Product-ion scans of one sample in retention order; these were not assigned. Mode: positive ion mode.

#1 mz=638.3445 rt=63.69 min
581.2372;14
582.2771;100
620.7941;12
621.4697;26

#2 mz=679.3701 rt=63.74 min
184.0372;33
185.1576;8
297.2311;6
309.3682;13
322.0346;45
323.3505;96
423.7455;6
451.4834;6
479.5092;7
535.5308;10
536.4236;10
538.4032;5
589.5494;8
607.5671;16
623.4491;15
660.7186;35
661.7993;100
662.5491;91

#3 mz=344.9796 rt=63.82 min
81.1170;6
109.0546;12
135.1775;8
149.1719;17
177.1799;15
201.2051;7
203.1911;8
205.2560;8
209.2350;10
215.1196;17
261.3122;12
271.2804;10
286.0729;6
287.0812;22
289.2870;8
315.0704;20
327.3595;100
328.2027;33

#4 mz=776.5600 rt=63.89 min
184.0193;5
385.2791;16
386.2764;26
387.2931;35
390.2759;100
391.2806;86
392.2763;58
635.5400;66
758.6024;40

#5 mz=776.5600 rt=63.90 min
184.0380;5
385.2988;20
386.3055;28
387.2950;35
390.3063;100
391.3052;85
392.3052;58
635.5559;78
758.5634;34

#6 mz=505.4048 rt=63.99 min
221.1570;6
267.3232;8
281.2307;21
282.0870;9
283.0637;24
309.2145;6
361.3663;7
407.4530;7
415.2971;8
416.3526;8
417.1938;12
433.4471;18
451.5047;7
459.5227;7
463.5053;8
469.4638;6
487.4723;100
488.3502;37

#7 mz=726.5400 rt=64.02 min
361.3050;17
362.3065;31
363.3010;27
364.2843;71
365.2717;100
366.2542;56
585.6062;6
708.5292;37

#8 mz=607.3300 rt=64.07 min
241.0201;9
242.0237;7
271.1956;7
272.1687;11
273.1949;8
279.0937;22
280.0712;24
281.0974;7
297.1202;9
298.0983;10
335.2017;14
336.1743;26
337.1647;20
494.2180;19
495.2516;18
550.3337;23
551.3240;100
589.6281;16

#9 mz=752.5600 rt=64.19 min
361.2603;17
362.3028;26
363.3169;18
364.2690;52
365.2469;58
366.2595;28
387.3342;13
388.2965;29
389.3553;29
390.2905;68
391.2852;100
392.2975;76
611.5432;29
733.7756;5
734.5919;55

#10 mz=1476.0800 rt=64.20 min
692.5864;100
693.7065;5
704.8513;4
706.6452;11
718.6818;38
732.7517;11
758.6521;40
759.2711;5
783.5994;7
784.6823;70
798.5972;14
875.7737;5
956.8647;5
967.7795;13
1417.2001;10

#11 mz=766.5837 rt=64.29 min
184.0470;100
526.3690;12
625.5803;60

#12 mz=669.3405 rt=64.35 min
277.3351;10
295.2470;67
339.9733;29
650.8847;8
652.2241;100

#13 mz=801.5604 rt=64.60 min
183.9941;18
203.0361;7
219.1111;100
660.6663;4
728.4730;10
783.0753;4
783.8975;17
784.6497;25

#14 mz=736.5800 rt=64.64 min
184.0752;100
185.0787;25
186.0794;11

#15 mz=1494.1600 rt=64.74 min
734.6008;90
748.5903;14
760.5763;100
774.6110;14
917.6987;6
943.7206;7
1435.0620;6

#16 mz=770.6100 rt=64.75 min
184.0379;100
184.9950;23
185.9824;8
629.5963;24

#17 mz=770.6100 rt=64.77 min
184.0183;100
185.0487;21
186.0517;6
629.6417;28

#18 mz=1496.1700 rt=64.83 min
733.9162;4
734.6262;53
735.6261;84
736.5848;60
748.6724;6
749.6211;14
750.7235;7
760.6187;59
761.6241;100
762.6252;55
774.6725;6
775.5928;12
776.6700;12
918.8597;6
919.7872;4
944.7609;6
1437.0530;19

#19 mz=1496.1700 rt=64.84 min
734.6427;54
735.6504;90
736.7185;52
748.7106;7
749.6426;12
750.6425;5
760.6658;55
761.6487;100
762.6647;63
774.7678;6
775.7356;13
776.7551;8
918.7362;5
919.8219;4
944.7690;9
945.7340;5
1437.2775;13

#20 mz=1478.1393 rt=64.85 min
718.6208;100
732.7098;12
734.5612;22
744.6586;33
748.6423;6
760.6649;69
774.6554;13
943.6483;11
1419.1820;8

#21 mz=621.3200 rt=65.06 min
241.2003;7
271.2081;15
279.1311;6
335.1845;19
433.2030;11
453.1567;5
509.2540;43
565.3047;100

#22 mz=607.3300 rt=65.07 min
223.0322;12
241.0305;20
242.0287;14
272.1880;17
279.1060;56
280.1024;53
281.0921;17
297.1023;19
298.1041;22
335.1669;26
336.1685;43
337.1939;26
354.1819;13
493.2788;12
494.2249;41
495.2136;30
550.3063;51
551.3028;100

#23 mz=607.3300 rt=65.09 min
223.0233;19
241.0486;28
242.0578;17
272.2137;14
279.1000;64
280.0965;71
281.0720;19
297.1206;25
298.0914;30
335.1724;29
336.1515;47
337.1591;25
354.2050;17
493.2520;16
494.2606;58
495.2241;33
550.3292;62
551.3303;100

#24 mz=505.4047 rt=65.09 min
95.0864;52
97.1019;100
108.0456;62
109.1023;98
123.1181;60
137.1343;53
145.0470;33
145.0533;35
149.1336;48
160.8478;39
179.1084;76
225.1499;54
240.2715;53
327.1316;43
485.8852;38

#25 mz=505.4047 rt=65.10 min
225.1562;16
240.3045;5
393.4322;5
403.4553;5
415.6528;6
433.5332;13
439.4494;7
445.3443;5
449.5338;50
450.3135;5
455.5197;6
459.4742;8
460.4878;6
469.5121;5
477.5049;10
487.4715;100
488.3617;62
489.1309;5

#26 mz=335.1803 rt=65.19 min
205.0513;5
213.1246;10
215.0942;7
223.0082;21
243.1388;44
271.1789;38
277.1314;9
279.0801;100
281.0922;7

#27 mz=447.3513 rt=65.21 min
85.1045;24
99.1306;20
141.0739;71
149.0496;6
289.0697;100
307.1779;34

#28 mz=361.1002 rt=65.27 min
146.9908;17
164.9758;11
211.0276;8
215.0836;4
223.0182;8
279.0721;29
304.9864;100
331.0580;16

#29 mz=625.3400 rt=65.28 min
117.0110;100
118.0144;21
147.0222;13
159.0223;8
165.0324;15
215.0849;9
325.1887;8
354.1916;12
355.1975;15
361.0974;17
362.1028;17
363.1030;16
388.1603;9
389.1562;10
417.1626;20
418.1655;53
419.1700;36
625.3332;23

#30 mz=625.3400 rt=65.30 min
361.1590;11
362.1358;16
363.1296;8
417.2319;49
418.2242;100
419.1759;75

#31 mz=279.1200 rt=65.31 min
187.0696;7
192.9882;4
205.0063;11
215.0938;36
223.0167;100

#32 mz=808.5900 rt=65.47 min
184.0280;40
625.5885;18
667.6021;8
749.5574;100

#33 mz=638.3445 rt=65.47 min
393.0876;7
394.0928;7
476.4567;4
525.1849;7
526.1877;27
581.2474;14
582.2514;100

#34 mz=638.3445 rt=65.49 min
565.5685;11
566.6423;12
581.2729;15
582.2873;100
583.3699;5
619.6970;6
620.8451;16
621.4893;19

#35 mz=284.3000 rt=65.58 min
158.1540;15
214.2462;5
228.2639;5
247.2234;5
248.1851;13
249.1920;57
256.2186;15
266.1904;35
267.2379;100

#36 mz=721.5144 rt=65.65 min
184.0166;100
185.0758;19
397.2257;12
465.5233;4
580.5978;16
703.7424;13

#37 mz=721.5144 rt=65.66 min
184.0034;100
185.0722;21
397.2896;10
580.5415;12
665.1953;5
703.7495;9

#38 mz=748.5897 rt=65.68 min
184.0530;100
364.2979;22
385.3252;9
607.6383;11
730.6744;4

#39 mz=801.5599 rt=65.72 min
184.0750;100
185.0788;11
219.1763;49

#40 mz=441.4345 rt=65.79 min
369.3331;13
385.2122;14
423.4567;100

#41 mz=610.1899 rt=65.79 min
149.0462;17
167.0570;7
221.0863;23
239.0971;19
281.0538;11
285.0124;26
299.0645;23
344.9796;5
355.0730;100
400.9881;10
415.0407;11
418.9986;9

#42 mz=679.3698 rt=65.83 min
183.9962;14
213.2071;11
309.2523;15
310.2911;24
311.3801;19
339.3523;28
341.3733;78
353.4278;48
365.0610;10
395.4012;27
507.5029;15
536.5442;16
538.5542;40
607.6844;31
623.3835;19
660.7165;9
661.5924;100
662.5541;33

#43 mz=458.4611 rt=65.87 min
157.0080;8
210.1180;7
240.0872;12
249.9879;7
271.2634;16
272.3363;9
320.1093;8
336.2391;9
337.2923;8
338.0193;10
366.2040;10
395.2935;11
402.2910;30
403.1519;9
415.2634;16
429.2445;93
440.2888;36
441.4019;100

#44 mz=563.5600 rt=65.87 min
280.2665;10
281.2980;21
282.2818;98
299.3087;33
307.3138;21
308.2975;100
310.3131;10
325.3242;31

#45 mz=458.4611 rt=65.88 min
192.0943;10
217.0507;11
253.1821;7
288.2304;9
293.1559;6
298.0245;5
325.3090;21
326.2403;9
374.9176;5
395.2908;6
402.1532;20
413.3859;5
415.2732;7
422.4442;7
425.9340;7
429.2855;100
440.4619;51
441.3755;67

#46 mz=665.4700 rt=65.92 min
440.2110;10
441.2142;9
495.2706;13
496.2743;74
497.2771;100
552.3364;41
553.3401;89
608.3995;6
609.4036;31

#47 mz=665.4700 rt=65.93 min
552.4089;7
553.3841;14
608.4278;30
609.3898;100

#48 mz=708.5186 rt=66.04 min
184.0750;10
495.2706;55
551.3333;100
607.3962;70
663.4592;18

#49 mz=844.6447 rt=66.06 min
182.1667;5
182.1920;62
184.0749;100
732.2741;11
788.3405;29

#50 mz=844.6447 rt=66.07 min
182.1382;100
184.0049;4
682.7079;4
785.8009;4
787.4977;7
788.4020;53
789.4646;10

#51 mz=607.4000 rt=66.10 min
439.2073;11
495.2708;100
551.3334;71

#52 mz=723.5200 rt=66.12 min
599.5523;5
608.4842;6
663.7335;18
664.5118;100
665.2406;5
705.6571;4
706.7306;5

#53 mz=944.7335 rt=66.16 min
264.2842;25
489.0072;51
512.4816;28
559.6552;31
584.8126;35
604.5276;32
639.3281;33
663.5456;99
698.8307;26
723.5676;78
738.4042;35
751.2124;42
770.7327;28
808.5496;29
885.0245;37
899.0106;46
916.3171;38
926.9291;100

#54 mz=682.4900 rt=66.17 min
231.1003;17
311.2605;18
342.3980;18
409.4098;16
415.4416;15
423.4678;37
451.6655;13
474.4513;16
502.6133;100
521.5321;16
538.5791;26
549.6520;15
626.6603;41
637.3889;19
646.7406;16
647.6428;22
664.6802;88
665.5719;46

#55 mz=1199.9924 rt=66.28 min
537.6438;100
617.4027;7
629.7534;17
630.7099;29
664.4645;7
686.5659;15
773.0005;6
773.8158;6
783.7875;13
839.2979;16
1046.9884;33
1140.2742;9
1141.8442;8
1146.1686;10
1161.6093;9
1164.9247;8
1181.2520;12
1182.2904;34

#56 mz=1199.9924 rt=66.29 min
537.6179;100
563.6078;11
596.6171;9
629.6321;17
630.6434;39
687.6642;8
777.6112;15
909.8560;10
930.5253;9
946.5507;14
993.7074;8
1046.8093;28
1101.6509;11
1102.7970;11
1104.4749;9
1165.2589;12
1182.2446;52
1199.9927;59

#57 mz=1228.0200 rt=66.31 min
282.2712;13
299.2774;6
310.2607;8
515.6201;7
563.4742;13
564.9335;13
565.5844;100
592.2781;5
674.7909;8
719.5979;9
752.7556;7
813.7227;6
869.7267;6
1055.1586;9
1150.2312;5
1163.2811;17
1209.8566;14
1210.7440;8

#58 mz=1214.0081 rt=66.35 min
471.5139;8
493.4364;6
521.4267;7
534.5212;7
551.6744;100
685.5000;6
697.5996;7
738.7065;8
853.0210;50
853.7830;8
974.9349;7
1041.8950;10
1047.7135;8
1140.2745;9
1148.7075;6
1157.7499;8
1196.0437;10
1196.6938;14

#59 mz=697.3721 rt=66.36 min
305.2881;23
311.2681;8
323.3414;100
339.9867;33
641.3966;12
678.8296;4
679.7040;21
680.3712;70

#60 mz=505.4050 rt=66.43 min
207.2356;4
223.2544;5
231.2304;6
235.1819;6
240.2907;9
267.2881;5
281.2786;6
337.3990;4
369.3246;5
407.4453;5
450.2365;4
455.5505;20
459.6669;6
469.5060;15
470.5425;5
486.8958;11
487.5254;100
488.4275;78

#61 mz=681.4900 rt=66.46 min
185.0603;10
215.0920;9
399.3907;10
428.9188;15
525.6406;16
537.4602;11
553.3746;9
596.6141;9
600.5712;9
602.3427;10
609.7767;10
622.3696;25
625.4681;50
636.4936;18
639.6484;9
646.5390;14
663.6879;100
664.7059;34

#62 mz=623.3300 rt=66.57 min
361.1324;16
417.1702;100
417.7961;5
567.2960;6

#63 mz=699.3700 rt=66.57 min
269.2882;5
323.3237;21
324.3765;9
325.3097;11
340.9984;5
342.0577;10
357.2725;48
375.2291;14
429.2978;100
447.0565;6
680.4634;4
681.6860;57
682.4016;35

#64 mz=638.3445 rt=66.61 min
393.0908;8
394.0923;7
525.1840;9
526.1877;29
581.2471;14
582.2510;100

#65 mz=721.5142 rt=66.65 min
184.0475;100
185.0485;19
371.0306;7
397.4087;14
579.6938;4
580.6179;40
703.6797;8

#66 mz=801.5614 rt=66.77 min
184.0584;100
185.1070;11
203.1156;7
219.1496;91
560.2690;5
660.7534;6
728.6036;8
783.2228;5
784.0347;13
784.6755;22

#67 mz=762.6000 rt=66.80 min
184.0631;100
185.0282;20
186.0445;7

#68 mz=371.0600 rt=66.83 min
129.0365;5
147.0649;5
195.0571;22
241.1656;5
259.2015;16
295.0368;10
311.0150;8
329.0310;100
353.1246;21
355.1081;15

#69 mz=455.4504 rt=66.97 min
97.1017;96
99.9593;52
111.1175;59
236.1823;71
329.1748;68
360.1084;52
370.8826;100
384.2197;64
423.7143;52

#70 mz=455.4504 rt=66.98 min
383.4050;30
399.2603;5
437.4599;100
438.3248;11

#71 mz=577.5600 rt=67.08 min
265.2555;2
266.2589;3
278.2587;2
282.2821;10
283.2854;15
284.2885;6
293.2976;2
294.2821;16
295.2855;21
296.2883;9
310.3135;3
311.3089;10
312.3121;9
313.3162;3
327.3402;5
559.5336;8
560.5371;34
577.5649;100

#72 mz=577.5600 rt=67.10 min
282.2534;11
283.2509;17
284.2498;8
293.2670;14
294.2359;21
295.2661;32
296.2481;12
307.3137;5
309.3156;11
311.2440;9
312.2746;6
313.2856;5
321.3381;4
487.5049;10
505.4883;13
548.5615;5
559.6194;49
560.5608;100

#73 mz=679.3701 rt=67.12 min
184.0153;4
255.1697;5
257.1959;11
309.2517;6
311.2784;14
398.3517;6
423.5005;100
465.4921;5
507.5837;6
550.6266;14
607.5258;13
619.6598;8
621.5905;6
623.4511;5
643.6581;6
661.5951;63
662.5877;16

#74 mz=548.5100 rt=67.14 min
265.1930;9
281.2776;29
282.2111;100
282.8355;4
284.2696;54
309.3200;27
310.2931;35
342.1017;9
475.2968;22
492.4633;5
530.5396;44
531.4766;14

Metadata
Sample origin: Mus musculus
MS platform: LTQ Orbitrap Velos
Preparation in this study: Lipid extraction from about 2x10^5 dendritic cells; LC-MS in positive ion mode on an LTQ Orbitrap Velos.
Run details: method: lipidomics, positive mode, LTQ Orbitrap Velos; treatment: mock inoculum; time: 12 h; material: dendritic cells
Study: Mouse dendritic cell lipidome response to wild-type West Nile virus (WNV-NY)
